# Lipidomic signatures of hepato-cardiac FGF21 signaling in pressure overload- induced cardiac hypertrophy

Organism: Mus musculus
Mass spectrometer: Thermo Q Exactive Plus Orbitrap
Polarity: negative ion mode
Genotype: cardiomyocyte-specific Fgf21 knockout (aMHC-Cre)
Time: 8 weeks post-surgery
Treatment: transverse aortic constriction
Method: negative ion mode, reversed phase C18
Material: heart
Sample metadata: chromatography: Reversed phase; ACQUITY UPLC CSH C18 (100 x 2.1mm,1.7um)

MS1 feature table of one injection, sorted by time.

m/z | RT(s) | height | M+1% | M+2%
156.0653 | 456 | 6.4e4 | - | -
365.0246 | 456 | 6.0e4 | - | -
766.5399 | 456 | 3.1e5 | - | -
844.5960 | 456 | 1.3e5 | - | -
180.9884 | 456 | 8.2e4 | - | -
212.9101 | 456 | 8.2e4 | - | -
780.5683 | 456 | 6.2e4 | - | -
342.8557 | 457 | 1.1e5 | - | -
162.8872 | 457 | 8.2e4 | - | -
437.0233 | 457 | 6.9e4 | - | -
371.0152 | 457 | 6.2e4 | - | -
433.0118 | 457 | 6.1e4 | - | -
778.5610 | 458 | 4.0e5 | - | -
826.5619 | 458 | 2.3e5 | - | -
913.4544 | 458 | 8.8e4 | - | -
341.8578 | 458 | 8.1e4 | - | -
794.5713 | 458 | 7.7e4 | - | -
253.1193 | 458 | 6.2e4 | - | -
643.0409 | 459 | 7.5e4 | - | -
353.0247 | 459 | 6.9e4 | - | -
226.9943 | 459 | 6.9e4 | - | -
264.9907 | 459 | 6.6e4 | - | -
343.0030 | 459 | 6.4e4 | - | -
581.0433 | 459 | 6.2e4 | - | -
647.0524 | 459 | 6.2e4 | - | -
162.9976 | 459 | 6.2e4 | - | -
355.0201 | 459 | 1.0e5 | - | -
186.9978 | 459 | 9.2e4 | - | -
241.0101 | 459 | 9.0e4 | - | -
305.0231 | 459 | 7.5e4 | - | -
447.0274 | 459 | 7.5e4 | - | -
245.0039 | 459 | 7.2e4 | - | -
497.0246 | 459 | 7.1e4 | - | -
517.0306 | 459 | 6.3e4 | - | -
413.0258 | 459 | 6.3e4 | - | -
389.0062 | 459 | 6.0e4 | - | -
842.5919 | 460 | 1.4e5 | - | -
233.9301 | 460 | 1.2e5 | - | -
801.5496 | 460 | 1.1e5 | - | -
479.0339 | 460 | 6.2e4 | - | -
